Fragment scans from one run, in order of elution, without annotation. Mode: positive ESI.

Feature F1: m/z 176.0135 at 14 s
55.9353	4040
72.9377	440
78.9978	825
88.9690	612
90.9485	442
97.0081	4004
102.0558	389
106.9924	4455
107.9510	440
125.0027	9999
125.9611	524
128.9510	2398
135.9454	1086
146.9613	1833
153.9562	580
158.0030	2280
158.9616	536
176.0134	1091

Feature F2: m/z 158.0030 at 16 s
53.0395	933
54.9478	430
55.9352	4087
70.9424	551
72.9379	645
78.9977	1326
88.9690	359
90.9482	387
95.0497	483
97.0081	6533
106.9923	4350
111.9686	1176
125.0027	9999
128.9511	1085
129.9790	504
135.9457	614
141.0184	384
146.9615	870

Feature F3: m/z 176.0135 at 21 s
55.9352	3388
72.9379	548
78.9977	777
88.9689	683
90.9481	489
97.0081	5327
106.9924	5117
107.9505	335
125.0028	9999
125.9612	514
128.9510	2411
135.9455	1189
146.9614	1899
153.9558	641
158.0030	2517
158.9619	436
176.0135	1284

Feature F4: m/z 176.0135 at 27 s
55.9353	3098
72.9380	563
78.9976	1075
88.9689	635
90.9483	458
97.0081	5141
106.9924	4716
107.9509	334
125.0027	9999
128.9509	2678
135.9455	788
146.9612	1639
153.9558	757
158.0030	2387
158.9616	449
176.0136	1315

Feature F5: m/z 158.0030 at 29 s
53.0394	906
55.9352	3601
70.9425	802
72.9378	565
78.9977	1468
88.9530	367
90.9483	325
95.0496	413
97.0081	6679
106.9923	4550
107.9509	341
111.9685	1061
125.0027	9999
128.9509	970
129.9789	329
135.9454	572
141.0182	352
146.9612	545

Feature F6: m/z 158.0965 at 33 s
53.0394	796
55.9352	4753
70.9426	656
72.9379	936
78.9977	1209
90.9483	486
95.0496	468
97.0081	6127
106.9923	4548
111.9687	1012
125.0027	9999
125.9610	471
128.9509	1199
135.9455	843
141.0177	470
146.9615	834
153.9561	541
158.0964	6581

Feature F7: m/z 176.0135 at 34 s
55.9353	3293
72.9378	531
78.9976	958
88.9686	737
90.9483	400
97.0081	4956
106.9924	5463
125.0027	9999
125.9613	458
128.9509	2113
135.9452	1029
146.9613	1700
153.9565	715
158.0029	2627
158.9612	348
176.0134	1161

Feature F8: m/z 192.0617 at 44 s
54.0507	316
68.9830	767
82.0144	832
86.9931	886
100.0248	1946
105.0039	1005
110.0093	1122
118.0349	439
122.9245	374
124.9229	1626
128.0195	9999
131.9527	337
138.0321	326
146.0299	1509

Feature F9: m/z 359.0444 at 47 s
62.9825	2715
96.9222	1359
112.8963	399
114.8936	227
122.9246	351
132.0031	1207
146.0185	612
199.9906	945
204.0234	669
226.0060	264
232.8970	368
255.0325	397
257.0480	251
269.0484	2401
269.0757	235
287.0594	520
301.0384	794
359.0435	9999

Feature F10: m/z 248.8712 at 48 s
57.9397	348
112.8960	9999
114.8933	1892
116.8907	312
128.9846	302
147.0138	375
191.0403	1276

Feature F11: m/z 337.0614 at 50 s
62.9826	565
72.0816	184
103.9857	140
132.0034	1377
138.0526	514
146.0192	418
160.0350	150
175.0455	417
178.0089	382
189.0613	144
203.0769	779
204.0243	1622
217.0556	280
233.0486	237
261.0446	185
279.0558	994
294.1031	137
337.0616	9999

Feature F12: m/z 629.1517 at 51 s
62.9826	436
132.0033	983
138.0527	368
146.0191	354
175.0456	366
203.0770	577
204.0244	1221
279.0560	1075
315.0798	1395
337.0616	9999
629.1516	3552

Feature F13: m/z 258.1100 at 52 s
60.0816	1124
86.0971	1472
104.1074	9999
124.9999	1197
184.0733	644
258.1099	2241

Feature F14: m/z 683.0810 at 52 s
68.9563	723
88.9398	334
94.0169	339
211.9549	463
300.9961	1110
331.0533	1255
390.9906	9999
454.8693	471
683.0818	5458

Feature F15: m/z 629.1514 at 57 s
62.9826	579
132.0036	1238
138.0527	390
146.0190	475
175.0457	499
178.0083	321
203.0767	659
204.0246	1554
217.0564	385
247.0664	315
279.0558	770
315.0797	1383
337.0616	9999
629.1520	3816

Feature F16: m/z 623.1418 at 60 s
56.9656	4738
128.0007	418
181.0649	437
225.0554	1515
231.0644	379
234.8635	434
243.0646	1675
261.0762	598
269.0454	911
287.0554	3747
305.0664	1466
308.9935	454
331.0515	9999
543.9410	337
555.4655	368
623.1356	4597

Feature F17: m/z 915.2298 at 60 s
56.9656	912
68.0961	552
225.0555	592
243.0654	748
269.0461	458
287.0548	1343
305.0667	428
331.0525	9999
623.1362	1920

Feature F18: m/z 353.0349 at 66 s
77.0423	941
91.0579	1052
93.0372	1276
177.0402	470
191.1301	431
279.3051	466
330.3223	547
353.0348	9999

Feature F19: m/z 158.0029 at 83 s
53.0394	849
55.9351	516
58.0659	346
78.9977	1155
95.0497	414
97.0081	6020
106.9923	4223
111.9687	368
125.0027	9999
141.0184	313

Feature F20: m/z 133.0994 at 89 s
69.0706	426
70.0739	1390
86.0970	2452
87.1003	9999

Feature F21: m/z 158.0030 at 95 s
53.0394	510
55.9353	918
78.9977	1329
95.0496	392
97.0081	6113
106.9924	4250
125.0027	9999

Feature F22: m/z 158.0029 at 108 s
53.0395	636
55.9352	1114
70.9425	328
78.9977	1328
95.0496	476
97.0081	7035
106.9923	4611
111.9683	552
125.0027	9999
128.9509	414

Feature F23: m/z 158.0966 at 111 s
53.0394	736
55.9352	1415
70.9424	303
78.9977	1102
85.0291	305
95.0499	495
97.0081	6596
106.9924	4628
111.9689	465
125.0027	9999
128.9508	439
141.0184	389
146.9614	360
158.0965	6196

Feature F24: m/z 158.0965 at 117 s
53.0393	845
55.9352	1731
70.9425	316
72.9377	346
78.9977	1454
95.0496	433
95.0860	313
97.0081	6537
106.9923	4436
111.9685	698
125.0026	9999
128.9508	538
135.9453	320
141.0180	495
146.9612	368
158.0964	6327

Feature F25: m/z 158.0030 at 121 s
53.0394	837
55.9353	1222
78.9977	1313
95.0496	343
97.0081	6464
106.9924	4428
111.9689	516
125.0028	9999
128.9511	315
135.9453	307
141.0186	301

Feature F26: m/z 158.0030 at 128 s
53.0395	829
55.9352	1312
70.9425	400
78.9977	1429
95.0495	446
97.0081	6708
106.9923	4672
111.9687	546
125.0027	9999
128.9511	451
129.9792	373
146.9613	305

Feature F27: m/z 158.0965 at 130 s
53.0395	796
55.9352	1844
70.9424	402
72.9378	375
78.9977	1389
95.0496	436
97.0081	6230
106.9923	4338
111.9687	494
125.0027	9999
128.9511	500
141.0177	467
146.9613	447
153.9556	314
158.0964	5698

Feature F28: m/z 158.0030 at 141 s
53.0394	564
55.9353	1399
70.9425	404
72.9378	317
78.9977	1273
95.0498	461
97.0081	5942
106.9923	4379
111.9687	570
125.0027	9999
128.9509	395
129.9791	324

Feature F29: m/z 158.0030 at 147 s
53.0393	609
55.9352	1345
70.9425	385
78.9977	1147
95.0496	396
97.0081	5493
106.9923	4126
111.9688	549
125.0027	9999
128.9507	372

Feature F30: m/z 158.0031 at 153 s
53.0394	837
55.9352	1429
70.9426	510
78.9976	1367
95.0498	481
97.0081	6450
106.9923	4336
111.9687	688
125.0027	9999
128.9508	428
146.9616	327

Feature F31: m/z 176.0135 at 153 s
55.9352	834
78.9976	619
97.0081	2505
106.9923	2510
125.0026	5229
128.9508	557
132.0808	439
146.9616	429
158.0028	1329
160.0756	9999
176.0133	724

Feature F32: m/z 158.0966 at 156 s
53.0395	879
55.9353	2181
70.9425	363
78.9977	1315
95.0496	455
97.0081	6381
106.9924	4440
111.9688	742
125.0027	9999
128.9507	536
129.9790	379
141.0181	330
146.9611	397
158.0964	5302

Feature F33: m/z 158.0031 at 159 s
53.0395	536
55.9352	1304
70.9425	355
78.9976	1124
95.0497	494
97.0081	6479
106.9923	4541
111.9688	577
125.0027	9999
128.9508	459
129.9791	384
146.9614	364

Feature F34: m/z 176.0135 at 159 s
55.9353	1694
78.9977	936
88.9690	352
97.0081	4565
102.0554	384
106.9923	4528
125.0027	9999
128.9509	1022
130.0650	305
135.9455	435
146.9615	768
153.9560	336
158.0029	2229
160.0753	401
176.0132	1211

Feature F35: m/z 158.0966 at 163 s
53.0394	695
55.9352	2127
70.9426	455
72.9377	314
78.9977	1184
95.0499	470
97.0081	6171
106.9924	4411
111.9688	610
125.0027	9999
128.9509	747
129.9788	318
135.9455	368
141.0183	413
146.9618	576
158.0965	5356

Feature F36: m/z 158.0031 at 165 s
53.0394	749
55.9352	1655
78.9977	1265
95.0497	494
97.0081	6015
106.9924	4729
111.9686	691
125.0027	9999
128.9508	461

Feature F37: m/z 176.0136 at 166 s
55.9353	1610
72.9378	306
78.9976	923
97.0081	5117
102.0554	442
106.9923	5219
125.0027	9999
128.9512	928
135.9456	605
146.9615	656
158.0027	2330
176.0135	1140

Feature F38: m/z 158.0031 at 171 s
53.0394	792
55.9352	1429
70.9425	415
78.9977	1322
95.0495	423
97.0081	6357
106.9923	4257
111.9688	826
125.0027	9999
128.9508	548
129.9791	328

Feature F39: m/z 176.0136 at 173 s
55.9353	1737
56.0502	300
78.9979	1068
88.9690	348
97.0082	4440
102.0557	410
106.9924	4882
125.0028	9999
128.9511	1117
135.9456	541
146.9616	743
153.9561	392
158.0030	2436
176.0134	1016

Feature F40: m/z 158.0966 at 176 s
53.0395	768
55.9353	2398
70.9424	463
72.9378	417
78.9977	1428
95.0497	414
97.0081	5893
106.9923	4170
111.9686	690
125.0027	9999
128.9509	731
129.9790	357
135.9453	386
141.0182	395
146.9608	484
158.0964	5488

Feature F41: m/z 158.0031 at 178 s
53.0394	800
55.9353	1465
78.9977	996
95.0496	362
97.0081	6303
106.9924	4311
111.9687	683
125.0027	9999
128.9512	539
141.0003	392
146.9616	334

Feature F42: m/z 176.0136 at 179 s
55.9352	1692
78.9977	1019
97.0081	4311
102.0554	319
106.9923	4152
125.0026	9999
128.9505	837
135.9454	543
146.9614	898
153.9561	301
158.0027	2455
176.0135	1234

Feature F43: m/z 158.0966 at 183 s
53.0395	720
55.9353	1897
70.9425	370
72.9378	371
78.9977	1340
95.0498	464
97.0081	6215
106.9924	4328
111.9688	694
125.0027	9999
128.9510	810
135.9456	305
141.0178	494
146.9612	368
158.0965	4987

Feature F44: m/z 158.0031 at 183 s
53.0395	755
55.9352	1561
70.9425	462
78.9977	1433
95.0496	411
97.0081	5854
106.9924	3733
111.9688	776
125.0027	9999
128.9507	455
146.9615	383

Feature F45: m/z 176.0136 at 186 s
55.9353	2007
78.9977	1194
97.0081	4223
102.0555	359
106.9924	5239
125.0027	9999
128.9509	1119
130.0656	324
135.9454	539
146.9617	669
158.0029	2416
176.0135	1583

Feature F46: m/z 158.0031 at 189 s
53.0395	866
55.9352	1846
70.9425	482
78.9977	1250
95.0496	457
97.0081	6186
106.9924	4772
111.9684	648
125.0027	9999
128.9507	482
129.9788	373

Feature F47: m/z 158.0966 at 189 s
53.0394	562
54.9476	326
55.9352	2241
70.9424	378
72.9379	416
78.9976	1175
95.0497	478
97.0081	5854
106.9923	3918
111.9689	654
125.0027	9999
128.9508	689
129.9789	308
135.9453	355
141.0180	334
146.9616	456
158.0965	4753

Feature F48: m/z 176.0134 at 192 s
55.9352	1528
78.9977	975
97.0081	4074
102.0554	300
106.9923	4304
125.0026	9999
128.9509	954
135.9456	557
146.9611	716
158.0027	2491
176.0133	1217

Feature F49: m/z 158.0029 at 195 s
53.0394	764
55.9352	1586
70.9425	445
78.9976	1172
95.0497	455
97.0081	5991
106.9923	4550
111.9687	753
125.0026	9999
128.9509	369
141.0003	334
146.9613	422

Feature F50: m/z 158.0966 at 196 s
53.0394	866
55.9352	2290
70.9426	419
78.9976	1077
95.0499	466
97.0081	5800
106.9923	3911
111.9685	601
125.0027	9999
128.9511	576
129.9791	347
135.9454	301
141.0186	426
146.9614	496
158.0965	5000

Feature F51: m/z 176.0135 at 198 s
55.9353	1759
78.9977	778
97.0081	4541
102.0556	368
106.9924	4648
125.0027	9999
128.9509	1025
135.9457	558
146.9613	876
158.0030	2265
176.0136	1216

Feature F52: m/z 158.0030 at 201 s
53.0395	743
55.9352	1719
70.9425	583
78.9977	1235
95.0496	393
97.0081	6362
106.9923	4523
111.9685	771
125.0027	9999
128.9507	532
129.9787	308

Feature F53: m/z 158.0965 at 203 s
53.0395	734
55.9352	2286
70.9424	381
72.9378	367
78.9977	1478
95.0496	471
97.0081	6142
106.9923	4553
111.9685	563
125.0027	9999
128.9508	617
141.0185	563
146.9615	529
158.0964	5102

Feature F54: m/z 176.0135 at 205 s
55.9352	1653
78.9977	1097
97.0081	4355
102.0555	365
106.9923	5161
125.0027	9999
125.9610	302
128.9508	959
135.9455	446
146.9612	713
158.0029	2632
176.0132	1156

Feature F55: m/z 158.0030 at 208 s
53.0394	590
55.9352	1515
70.9424	526
72.9379	428
78.9977	1205
95.0496	401
97.0081	6118
106.9923	4536
111.9686	725
125.0027	9999
128.9509	406
129.9789	363
146.9613	327

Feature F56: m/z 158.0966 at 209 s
53.0394	795
55.9352	2070
70.9424	460
72.9377	373
78.9976	1285
95.0493	492
97.0081	5898
106.9922	4372
111.9686	630
125.0026	9999
128.9508	682
141.0178	428
146.9614	396
158.0964	4890

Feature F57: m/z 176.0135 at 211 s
55.9353	2013
72.9379	371
78.9976	1039
97.0081	5043
102.0555	434
106.9923	5268
125.0027	9999
128.9508	1282
135.9456	490
146.9614	764
153.9559	340
158.0029	3095
176.0133	1598

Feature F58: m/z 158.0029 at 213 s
53.0394	839
55.9352	2040
70.9424	425
72.9378	306
78.9977	1289
95.0497	458
97.0081	6371
106.9923	4682
111.9686	689
125.0027	9999
128.9507	592
146.9612	497

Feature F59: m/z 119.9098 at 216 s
91.0544	1306
93.0706	3870
103.0547	9999

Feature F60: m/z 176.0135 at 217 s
55.9353	1644
72.9379	374
78.9976	1310
97.0081	4538
102.0554	335
106.9923	4851
125.0027	9999
128.9507	1030
135.9455	494
146.9616	590
153.9560	445
158.0029	2295
176.0137	1208

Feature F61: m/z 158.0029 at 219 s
53.0395	669
55.9352	1843
70.9425	418
78.9976	1156
95.0497	485
97.0081	6254
106.9923	5039
111.9686	782
125.0027	9999
128.9508	483
129.9791	323
146.9614	416

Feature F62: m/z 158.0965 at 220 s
53.0394	726
55.9352	2445
70.9425	536
72.9377	342
78.9976	1406
88.9531	337
95.0496	491
97.0081	6430
106.9923	4453
111.9686	724
125.0027	9999
128.9510	760
129.9789	328
135.9453	468
141.0182	350
146.9615	560
153.9559	343
158.0964	5659

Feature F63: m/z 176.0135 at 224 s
55.9352	1846
78.9978	770
97.0081	4375
102.0553	387
106.9923	4702
125.0027	9999
128.9510	1175
135.9452	550
146.9615	821
153.9560	316
158.0029	2524
176.0133	1481

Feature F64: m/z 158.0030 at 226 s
53.0394	664
55.9352	1600
70.9424	476
78.9977	1296
95.0493	453
97.0081	6054
106.9923	4565
111.9687	840
125.0027	9999
128.9509	513
135.9453	311

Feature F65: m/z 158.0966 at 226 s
53.0394	633
55.9352	2484
70.9426	438
72.9377	364
78.9977	1404
95.0496	473
97.0081	6098
106.9923	4707
111.9687	771
125.0027	9999
128.9510	733
129.9790	336
135.9452	468
141.0183	329
146.9610	484
158.0964	5454

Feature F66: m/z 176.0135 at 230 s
55.9352	1878
78.9977	1000
88.9691	521
97.0081	5082
102.0555	304
106.9923	4909
125.0026	9999
125.9610	341
128.9508	1236
135.9456	541
146.9613	868
153.9566	335
158.0027	2458
176.0130	1269

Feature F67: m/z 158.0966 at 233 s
53.0394	684
55.9352	2878
70.9425	468
72.9377	407
78.9976	1135
90.9482	313
95.0497	468
97.0081	5869
106.9923	4267
111.9689	634
125.0027	9999
128.9511	635
135.9454	435
141.0182	437
146.9608	534
158.0964	5356

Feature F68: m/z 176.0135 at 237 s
55.9352	2092
78.9976	1052
88.9690	412
97.0081	4748
106.9923	5029
125.0027	9999
128.9510	1255
135.9456	511
146.9610	937
158.0029	2649
176.0134	1295

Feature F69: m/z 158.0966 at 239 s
53.0394	649
55.9352	2602
70.9425	446
72.9377	490
78.9976	1178
95.0496	478
97.0081	5815
106.9923	4240
111.9687	670
125.0027	9999
128.9511	665
129.9791	327
135.9454	381
141.0182	369
146.9617	528
158.0964	4960

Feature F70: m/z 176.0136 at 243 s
55.9352	2012
78.9977	1089
88.9690	434
97.0081	4497
106.9924	4541
107.9508	313
125.0027	9999
128.9510	1365
135.9452	604
146.9612	670
153.9561	410
158.0029	2334
176.0136	1302

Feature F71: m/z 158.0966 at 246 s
53.0395	566
54.9477	301
55.9352	2617
70.9425	437
72.9379	406
78.9977	1492
95.0497	475
97.0081	6352
106.9923	4758
111.9687	631
125.0027	9999
128.9509	565
129.9790	303
135.9455	318
141.0180	494
146.9612	570
153.9558	358
158.0964	5141

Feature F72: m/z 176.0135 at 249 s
55.9352	1914
78.9977	828
97.0081	5214
106.9924	4494
125.0027	9999
128.9509	924
135.9456	466
146.9615	763
153.9562	401
158.0028	2717
176.0132	1312

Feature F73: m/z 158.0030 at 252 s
53.0394	453
55.9352	1174
78.9976	1289
95.0495	419
97.0080	5829
106.9923	4013
125.0026	9999
128.9506	410
146.9612	302

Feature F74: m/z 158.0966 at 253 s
53.0394	370
55.9352	1572
78.9977	1341
97.0081	6059
106.9923	4328
125.0027	9999
128.9507	471
146.9613	385
158.0964	4250

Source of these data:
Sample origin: Mus musculus domesticus
MS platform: Q Exactive
Run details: material: serum
Title: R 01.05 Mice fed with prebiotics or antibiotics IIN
